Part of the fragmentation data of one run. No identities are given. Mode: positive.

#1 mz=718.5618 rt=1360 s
Mass,Relative
577.633,100.0
164.047,36.0
700.668,7.0
699.674,4.1
576.680,1.8
701.623,1.2
555.571,1.1

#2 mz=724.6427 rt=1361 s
Mass,Relative
488.484,100.0
489.470,15.8
486.513,6.4
380.368,6.0
706.718,5.7
705.745,2.3
381.360,2.2
454.431,2.0
474.524,1.4
439.446,1.2
502.504,1.0

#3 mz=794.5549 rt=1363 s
Mass,Relative
164.054,100.0
776.721,80.6
516.451,8.8
368.208,7.7
378.340,7.6
379.404,7.3
515.456,6.4
528.441,6.0
692.733,5.4
758.741,5.1
527.443,4.4
631.631,3.9
512.466,3.6
530.487,3.2

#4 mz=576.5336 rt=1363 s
Mass,Relative
324.271,100.0
558.565,49.8
306.286,42.8
338.281,17.3
319.280,15.4
295.267,13.2
307.258,11.0
270.272,10.4
557.612,10.0
263.244,8.3
313.294,8.3
559.497,6.7
320.309,5.9
340.406,5.2

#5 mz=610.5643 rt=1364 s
Mass,Relative
592.565,100.0
338.341,26.5
320.330,20.9
272.258,11.7
574.555,10.4
610.573,10.0
282.278,9.5
352.356,7.1
300.289,5.8
578.550,5.5
264.268,5.5
334.346,5.4
258.242,3.2
95.085,3.0

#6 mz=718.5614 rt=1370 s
Mass,Relative
577.648,100.0
164.046,18.1
700.691,16.4
699.701,9.9
701.666,2.2
682.712,2.2
563.637,2.1
461.453,1.9
658.690,1.7
681.712,1.7
184.098,1.6
460.561,1.0

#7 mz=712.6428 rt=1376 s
Mass,Relative
488.523,100.0
489.471,11.3
460.475,8.0
474.505,6.1
694.747,3.5
442.396,2.0
693.758,1.2

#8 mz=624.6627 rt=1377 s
Mass,Relative
606.782,100.0
592.701,12.8
607.646,10.8
606.072,9.6
588.788,9.1
352.434,5.6
312.363,4.2
368.436,3.7

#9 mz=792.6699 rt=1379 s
Mass,Relative
528.501,100.0
500.473,53.0
482.476,25.6
510.507,23.4
774.822,4.9
529.471,3.7
236.146,3.0
501.496,1.9

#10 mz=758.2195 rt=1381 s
Mass,Relative
281.050,100.0
341.017,72.0
221.084,43.7
415.036,42.0
299.061,39.4
149.045,37.3
355.069,36.0
359.028,28.9
147.065,28.0
225.043,15.3
326.965,15.2
207.032,14.5
429.088,10.5
266.999,9.3

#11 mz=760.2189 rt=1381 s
Mass,Relative
281.050,100.0
341.017,60.8
149.045,60.2
221.084,60.1
283.048,52.3
343.015,51.5
147.065,44.5
282.051,39.5
184.073,38.0
299.061,36.9
417.034,35.4
342.017,30.4
355.069,27.0
359.028,25.6

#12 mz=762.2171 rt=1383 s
Mass,Relative
184.073,100.0
283.047,22.9
343.015,18.1
281.050,17.3
149.044,14.6
282.051,12.2
417.034,10.9
221.084,10.9
147.065,10.4
357.066,9.7
301.058,8.5
223.081,8.3
341.017,8.3
342.017,8.0

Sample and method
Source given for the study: soil microbial community
MS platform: LTQ Orbitrap Velos Pro
Treatment: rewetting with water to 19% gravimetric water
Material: arid grassland soil
Method: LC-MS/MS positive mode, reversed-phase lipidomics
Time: 10 min after wet-up
Title: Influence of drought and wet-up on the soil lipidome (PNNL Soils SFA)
